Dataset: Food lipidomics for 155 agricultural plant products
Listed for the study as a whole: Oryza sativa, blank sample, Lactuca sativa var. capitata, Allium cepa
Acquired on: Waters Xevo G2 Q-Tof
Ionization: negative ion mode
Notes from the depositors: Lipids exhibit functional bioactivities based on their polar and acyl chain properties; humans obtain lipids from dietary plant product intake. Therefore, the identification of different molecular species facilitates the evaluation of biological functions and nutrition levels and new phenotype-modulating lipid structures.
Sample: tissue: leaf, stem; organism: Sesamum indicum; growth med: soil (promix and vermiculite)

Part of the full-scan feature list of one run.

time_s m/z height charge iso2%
309 678.560 3.4e2 - -
309 320.717 3.4e2 - -
309 831.588 2.5e2 - -
309 872.611 2.2e2 - -
309 694.451 2.1e2 - -
309 995.538 2.0e2 - -
309 871.615 2.0e2 - -
309 111.009 1.2e2 - -
309 999.517 3.6e2 - -
309 626.548 2.9e2 - -
309 951.522 2.4e2 - -
310 886.656 2.8e2 - -
310 901.646 1.3e2 - -
310 109.041 5.7e2 - -
310 801.570 4.8e2 - -
310 741.605 3.1e2 - -
310 144.876 2.7e2 - -
310 611.571 1.7e2 - -
310 738.618 3.2e2 - -
310 798.590 2.3e2 - -
310 810.658 1.6e2 - -
310 1075.715 5.7e2 - -
312 984.576 4.6e2 - -
313 1055.502 5.6e2 - -
313 990.492 5.3e2 - -
313 197.810 4.0e2 - -
314 1082.418 6.9e2 - -
314 1080.410 4.9e2 - -
314 986.548 4.4e2 - -
314 1009.471 4.2e2 - -
314 1028.570 1.9e2 - -
316 796.587 6.1e2 - -
316 991.537 4.1e2 - -
316 1045.555 2.1e2 - -
316 1034.554 1.9e2 - -
316 121.039 1.2e2 - -
317 1025.538 7.0e2 - -
317 1007.530 5.2e2 1 -
317 299.211 3.6e2 - -
317 962.552 3.2e2 - -
317 1030.566 2.1e2 - -
317 1043.576 2.0e2 - -
319 979.556 6.9e2 - -
319 1049.511 4.8e2 1 -
319 1013.559 4.8e2 - -
319 1058.590 1.4e2 - -
320 144.883 3.8e2 - -
320 144.924 2.1e2 - -
321 800.539 2.5e2 - -
321 1041.558 1.8e2 - -
321 137.011 1.2e2 - -
323 1017.551 4.3e2 - -
323 1066.552 4.0e2 1 -
323 1060.599 3.4e2 1 -
323 1048.592 2.8e2 - -
323 1039.574 2.3e2 - -
325 750.631 4.4e2 - -
325 1047.564 3.6e2 - -
326 695.470 5.3e2 - -
326 142.881 5.0e2 - -
326 109.039 4.3e2 - -
326 829.583 2.4e2 - -
326 672.571 1.8e2 - -
327 891.696 7.0e2 - -
327 939.675 6.2e2 - -
327 908.688 5.9e2 - -
327 909.684 5.9e2 - -
327 751.626 5.4e2 - -
327 938.675 4.5e2 - -
327 714.614 4.3e2 - -
327 910.665 3.8e2 - -
328 884.690 4.7e2 - -
328 673.481 1.4e2 - -
328 958.685 1.3e2 - -
328 922.640 6.0e2 - -
328 1077.725 4.6e2 - -
328 844.700 3.2e2 - -
328 970.541 1.7e2 - -
330 671.462 5.7e2 1 -
330 954.659 4.9e2 - -
330 693.447 2.7e2 - -
330 940.687 2.2e2 - -
330 987.664 1.9e2 - -
330 943.722 1.5e2 - -
330 559.474 6.6e2 - -
330 1036.556 5.0e2 - -
330 1035.580 4.8e2 - -
330 1113.545 4.4e2 - -
330 857.604 4.4e2 - -
330 859.609 2.4e2 - -
330 974.622 2.0e2 - -
330 107.029 1.9e2 - -
330 1037.545 1.7e2 - -
331 996.568 7.0e2 - -
331 1016.549 5.8e2 - -
331 858.629 5.5e2 - -
331 941.713 4.8e2 - -
332 1111.528 5.5e2 1 -
333 199.808 2.1e2 - -
333 1068.586 1.8e2 - -
